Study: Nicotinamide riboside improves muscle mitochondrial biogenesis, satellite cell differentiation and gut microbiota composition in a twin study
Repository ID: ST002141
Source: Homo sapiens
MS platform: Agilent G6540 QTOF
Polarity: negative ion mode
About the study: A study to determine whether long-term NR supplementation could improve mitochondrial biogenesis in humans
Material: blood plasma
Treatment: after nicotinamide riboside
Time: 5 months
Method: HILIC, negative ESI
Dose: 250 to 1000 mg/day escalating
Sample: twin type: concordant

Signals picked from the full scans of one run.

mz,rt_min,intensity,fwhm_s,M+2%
534.996,5.71,8.6e2,47,-
440.993,5.71,8.4e2,18,-
386.992,5.71,7.9e2,5,-
587.003,5.72,8.8e2,12,-
346.997,5.72,8.7e2,6,-
713.002,5.72,7.8e2,29,-
418.988,5.73,7.8e2,10,-
417.004,5.74,1.1e3,6,-
324.992,5.74,9.5e2,10,-
530.996,5.74,8.5e2,9,-
396.995,5.74,7.6e2,20,-
480.998,5.75,1.1e3,18,-
186.104,5.75,8.4e2,11,-
332.998,5.76,8.4e2,20,-
616.997,5.76,7.7e2,19,-
794.993,5.76,7.7e2,7,-
505.004,5.77,8.2e2,9,-
781.002,5.77,7.9e2,24,-
540.996,5.77,7.5e2,10,-
520.993,5.78,8.1e2,12,-
624.996,5.78,8.0e2,17,-
406.995,5.78,8.0e2,6,-
442.995,5.78,7.7e2,13,-
650.999,5.78,7.5e2,21,-
322.994,5.79,1.0e3,30,-
334.995,5.79,9.3e2,10,-
438.997,5.79,9.0e2,23,-
258.999,5.79,8.8e2,4,-
296.997,5.79,8.6e2,27,-
452.997,5.79,8.5e2,23,-
416.996,5.79,8.3e2,25,-
580.995,5.79,8.2e2,43,-
572.993,5.79,7.6e2,5,-
458.994,5.79,7.6e2,11,-
374.988,5.80,1.0e3,7,-
615.005,5.80,9.4e2,10,-
373.001,5.80,8.9e2,7,-
644.996,5.80,8.7e2,17,-
578.999,5.80,7.9e2,10,-
643.000,5.80,7.7e2,43,-
658.999,5.80,7.6e2,16,-
510.997,5.80,7.5e2,28,-
591.000,5.81,8.9e2,7,-
515.000,5.81,8.4e2,18,-
388.993,5.82,8.8e2,31,-
526.996,5.82,8.1e2,5,-
470.993,5.83,9.7e2,37,-
314.992,5.83,9.0e2,18,-
324.997,5.83,8.1e2,5,-
617.006,5.83,8.1e2,6,-
382.998,5.83,8.1e2,12,-
338.992,5.83,7.8e2,3,-
420.997,5.84,8.7e2,11,-
585.007,5.84,8.5e2,7,-
423.001,5.86,8.8e2,5,-
482.996,5.86,8.7e2,38,-
394.991,5.87,9.5e2,11,-
236.980,5.88,9.9e2,4,-
582.998,5.89,9.2e2,36,-
466.999,5.89,8.9e2,20,-
392.989,5.89,8.4e2,16,-
230.988,5.90,9.5e2,24,-
552.992,5.90,7.9e2,4,-
280.993,5.90,7.7e2,9,-
677.004,5.90,7.6e2,15,-
490.995,5.91,1.1e3,37,-
432.995,5.91,8.8e2,7,-
388.987,5.91,7.8e2,6,-
574.996,5.91,7.6e2,42,-
579.003,5.92,8.4e2,12,-
370.992,5.92,8.2e2,21,-
564.999,5.92,7.7e2,2,-
570.995,5.92,7.6e2,15,-
434.997,5.92,7.6e2,11,-
562.998,5.93,9.8e2,20,-
520.997,5.93,8.1e2,14,-
135.030,5.94,1.0e3,7,-
338.998,5.94,8.0e2,7,-
430.992,5.94,7.7e2,4,-
682.993,5.94,7.6e2,13,-
422.994,5.95,1.0e3,8,-
202.997,5.95,7.7e2,10,-
346.993,5.96,1.1e3,7,-
400.988,5.96,9.2e2,6,-
619.002,5.96,8.1e2,16,-
586.999,5.96,7.7e2,18,-
799.007,5.97,8.9e2,13,-
458.992,5.97,7.7e2,2,-
268.990,5.98,8.2e2,12,-
563.003,5.98,7.5e2,10,-
540.991,5.99,8.4e2,9,-
472.997,6.00,1.0e3,12,-
632.992,6.00,8.1e2,7,-
406.992,6.00,7.7e2,11,-
777.011,6.00,7.6e2,9,-
306.997,6.01,1.0e3,7,-
332.998,6.01,8.1e2,12,-
512.999,6.01,7.9e2,29,-
340.998,6.02,8.1e2,10,-
558.993,6.02,8.1e2,17,-
